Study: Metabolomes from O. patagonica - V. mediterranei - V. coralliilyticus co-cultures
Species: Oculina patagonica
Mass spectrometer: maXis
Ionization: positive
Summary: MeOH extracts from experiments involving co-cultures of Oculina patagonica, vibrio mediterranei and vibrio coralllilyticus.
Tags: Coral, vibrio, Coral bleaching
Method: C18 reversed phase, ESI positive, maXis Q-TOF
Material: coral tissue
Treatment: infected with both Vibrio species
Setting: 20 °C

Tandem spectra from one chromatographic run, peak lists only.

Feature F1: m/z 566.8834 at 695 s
477.1971=17
383.1680=13
347.1472=17
341.9409=16
327.3404=15
310.3044=18
283.2912=15
252.9768=14
227.9809=14
226.9531=100
208.9603=14
158.9663=44
140.9653=18
98.0351=14

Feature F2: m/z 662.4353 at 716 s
662.4363=100
582.3918=17
529.0372=12
523.2198=14
432.1290=12
422.1995=12
397.2142=21
352.9669=12
340.1246=14
323.1188=15
257.1216=13
226.9544=24
179.9559=16
144.0970=14

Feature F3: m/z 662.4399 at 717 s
662.4387=100
660.6543=11
595.2852=11
512.9750=11
480.3005=9
455.9754=14
397.2057=15
396.2118=16
297.0748=11
288.9096=10
262.9885=9
261.9900=11
250.9171=13
140.9774=14

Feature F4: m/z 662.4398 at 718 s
662.4416=100
593.6580=12
576.5479=11
419.2047=13
396.2277=33
291.1526=13
286.9850=11
266.9174=13
228.9595=11
156.9883=14
151.9854=13
140.9788=13
136.0562=11
107.9628=17

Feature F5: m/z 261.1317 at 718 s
261.1280=100
216.0042=7
175.0943=8
168.0839=11
137.1100=6

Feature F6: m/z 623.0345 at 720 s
620.3525=14
558.0043=35
540.1133=21
540.0026=100
477.9752=23
475.9895=20
393.9794=51
360.9998=16
334.9451=14
333.9616=17
289.9399=22
244.8583=15
241.0050=14
229.9760=17

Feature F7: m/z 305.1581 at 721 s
305.1604=100
303.1356=13
281.0149=10
204.1048=9
162.0988=6

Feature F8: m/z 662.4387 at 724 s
662.4399=100
660.5334=6
564.4570=7
398.2225=5
397.2283=6
396.2081=21
393.2213=5
335.1571=5
283.0095=5
258.9509=5
247.0978=6
193.1565=8
181.9374=7
158.9590=5

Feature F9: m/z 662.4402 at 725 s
662.4416=100
646.2342=6
622.9770=4
532.9468=5
481.2946=5
398.2130=4
397.2248=6
396.2189=15
315.8773=4
212.2133=4
175.0340=5
148.0136=4
136.0633=6
106.9673=4

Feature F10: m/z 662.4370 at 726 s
662.4420=100
619.2335=3
497.0192=3
469.2413=3
397.2772=4
397.2224=3
396.2136=13
362.0272=4
319.1151=4
228.9990=4
158.9688=4
136.0595=3
134.9993=3
115.9654=3

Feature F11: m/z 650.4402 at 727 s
650.4395=100
648.4186=7
648.1200=8
647.4141=7
515.7675=6
439.2198=6
396.2292=8
333.0185=6
261.1401=5
247.0278=5
214.9891=5
203.0588=5
151.0727=5
97.1025=6

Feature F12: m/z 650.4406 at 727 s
650.4465=100
648.7993=6
648.4211=13
647.4365=5
448.9661=3
420.2314=5
396.2105=5
393.1620=3
336.9853=3
303.8685=4
207.0082=3
191.0168=4
184.0746=4
160.9722=3
